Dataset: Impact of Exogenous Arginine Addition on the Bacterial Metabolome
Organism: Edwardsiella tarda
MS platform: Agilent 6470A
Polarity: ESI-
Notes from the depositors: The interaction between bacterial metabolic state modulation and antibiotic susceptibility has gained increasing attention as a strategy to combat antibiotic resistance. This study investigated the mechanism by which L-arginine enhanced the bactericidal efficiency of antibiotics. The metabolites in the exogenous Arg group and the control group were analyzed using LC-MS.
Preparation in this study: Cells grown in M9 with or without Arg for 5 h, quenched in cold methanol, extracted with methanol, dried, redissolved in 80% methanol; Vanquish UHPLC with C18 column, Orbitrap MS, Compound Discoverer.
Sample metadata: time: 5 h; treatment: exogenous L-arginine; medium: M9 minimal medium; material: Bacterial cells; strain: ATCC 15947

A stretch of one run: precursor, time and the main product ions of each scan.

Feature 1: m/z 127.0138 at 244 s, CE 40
50.0727 (5), 59.0221 (5), 85.0284 (5), 86.0233 (12), 100.0392 (7), 127.0137 (100)

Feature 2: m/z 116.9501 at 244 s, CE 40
99.9246 (100), 100.9247 (10), 116.9485 (7)

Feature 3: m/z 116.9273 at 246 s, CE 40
99.9246 (17), 100.9248 (2), 116.9276 (100)

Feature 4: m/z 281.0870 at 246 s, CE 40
72.9151 (17), 91.9405 (22), 103.9195 (33), 115.9201 (25), 150.9827 (22), 218.0828 (20), 220.2582 (100), 234.9302 (32), 236.8784 (19)

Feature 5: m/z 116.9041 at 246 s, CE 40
99.9246 (100), 100.9247 (8), 116.9003 (4)

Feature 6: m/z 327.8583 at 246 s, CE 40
99.9248 (56), 106.9262 (52), 219.8578 (67), 224.8237 (100), 281.8520 (97)

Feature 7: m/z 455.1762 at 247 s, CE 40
67.4151 (52), 87.3352 (52), 89.0361 (56), 107.3879 (56), 160.6383 (50), 218.5358 (100), 224.8105 (85), 310.0601 (57)

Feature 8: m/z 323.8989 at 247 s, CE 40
57.6810 (45), 103.9197 (69), 162.8383 (56), 190.8732 (74), 223.4015 (100), 241.5349 (54)

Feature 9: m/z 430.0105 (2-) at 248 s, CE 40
67.3213 (17), 77.4936 (15), 78.9577 (100), 131.3281 (18), 146.2265 (18), 201.5048 (17), 218.7396 (27), 224.8118 (28), 224.8324 (22), 354.9996 (18)

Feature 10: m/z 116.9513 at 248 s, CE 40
99.9246 (100), 100.9247 (11), 116.9543 (6)

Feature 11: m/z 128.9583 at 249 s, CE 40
61.9870 (74), 68.9973 (45), 84.9838 (46), 85.0283 (77), 86.1093 (30), 99.9247 (100), 113.9947 (49), 115.9201 (35)

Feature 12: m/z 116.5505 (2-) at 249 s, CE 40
99.9245 (100), 220.7891 (4)

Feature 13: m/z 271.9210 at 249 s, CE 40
98.9950 (49), 127.1271 (64), 131.1100 (55), 132.1752 (58), 220.7826 (56), 224.8152 (100), 225.9140 (58)

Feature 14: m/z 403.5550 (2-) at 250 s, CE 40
66.8110 (17), 69.8063 (18), 71.5049 (16), 78.9579 (94), 134.0171 (15), 134.0463 (24), 152.9951 (22), 212.0394 (17), 218.9929 (18), 224.8177 (25), 248.5306 (17), 267.2315 (100), 309.3537 (17), 541.7752 (17)

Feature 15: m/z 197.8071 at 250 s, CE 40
87.9239 (6), 98.9555 (4), 103.9190 (41), 122.8930 (17), 123.9009 (10), 141.9115 (10), 141.9494 (3), 142.9453 (6), 160.8411 (36), 162.8381 (100), 169.9062 (8), 170.9398 (3), 197.8074 (70)

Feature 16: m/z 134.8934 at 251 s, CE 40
71.0125 (1), 75.0075 (5), 87.0074 (3), 99.9246 (4), 134.8935 (100)

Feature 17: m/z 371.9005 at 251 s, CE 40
103.9188 (73), 114.7420 (36), 223.7092 (83), 223.7320 (73), 235.9261 (100), 254.2864 (38)

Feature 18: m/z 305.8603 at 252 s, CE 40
101.9240 (24), 103.9187 (34), 155.1824 (29), 220.0376 (100), 220.0636 (68), 245.7872 (25), 256.7373 (27)

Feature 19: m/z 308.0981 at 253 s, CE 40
69.0877 (11), 87.0077 (29), 87.9243 (41), 103.9188 (84), 173.8703 (15), 175.8494 (19), 181.8971 (31), 183.9124 (28), 189.8642 (15), 193.8597 (33), 195.8768 (15), 217.8606 (14), 224.8083 (15), 224.8302 (15), 243.8798 (72), 249.8099 (28), 261.8905 (100)

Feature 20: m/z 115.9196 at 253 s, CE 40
99.9246 (97), 115.9196 (100)

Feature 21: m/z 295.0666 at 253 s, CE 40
78.9080 (34), 158.9778 (58), 183.9259 (36), 224.8148 (54), 282.8314 (100)

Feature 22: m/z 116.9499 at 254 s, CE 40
99.9246 (100), 100.9246 (10)

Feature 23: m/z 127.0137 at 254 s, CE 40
71.0125 (4), 86.0233 (11), 99.0073 (8), 100.0389 (7), 127.0135 (100)

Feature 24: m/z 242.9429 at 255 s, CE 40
118.9653 (14), 125.8606 (5), 146.9600 (76), 174.9551 (100)

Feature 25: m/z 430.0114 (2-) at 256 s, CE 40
78.9577 (100), 82.3905 (16), 93.2022 (20), 96.6919 (18), 101.0654 (16), 115.6766 (16), 122.1540 (15), 127.5886 (18), 218.7480 (26), 224.8188 (38), 322.2191 (16), 468.1306 (18)

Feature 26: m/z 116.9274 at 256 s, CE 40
99.9245 (18), 100.9247 (1), 116.9276 (100)

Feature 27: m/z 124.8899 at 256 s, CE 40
69.0334 (37), 97.0280 (33), 124.8912 (100)

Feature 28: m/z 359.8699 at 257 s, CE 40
56.8657 (23), 145.2336 (22), 160.6757 (20), 221.2907 (100), 266.9062 (25)

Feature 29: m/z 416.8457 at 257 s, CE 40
57.6271 (46), 84.2318 (44), 99.9244 (65), 110.5605 (48), 121.4745 (56), 196.0655 (51), 224.3592 (100), 281.2101 (54)

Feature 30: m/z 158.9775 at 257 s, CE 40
70.9977 (10), 86.9927 (14), 97.0647 (6), 99.9246 (4), 102.9875 (37), 114.9877 (6), 127.8691 (6), 130.9825 (100), 131.9835 (3), 158.9777 (5)
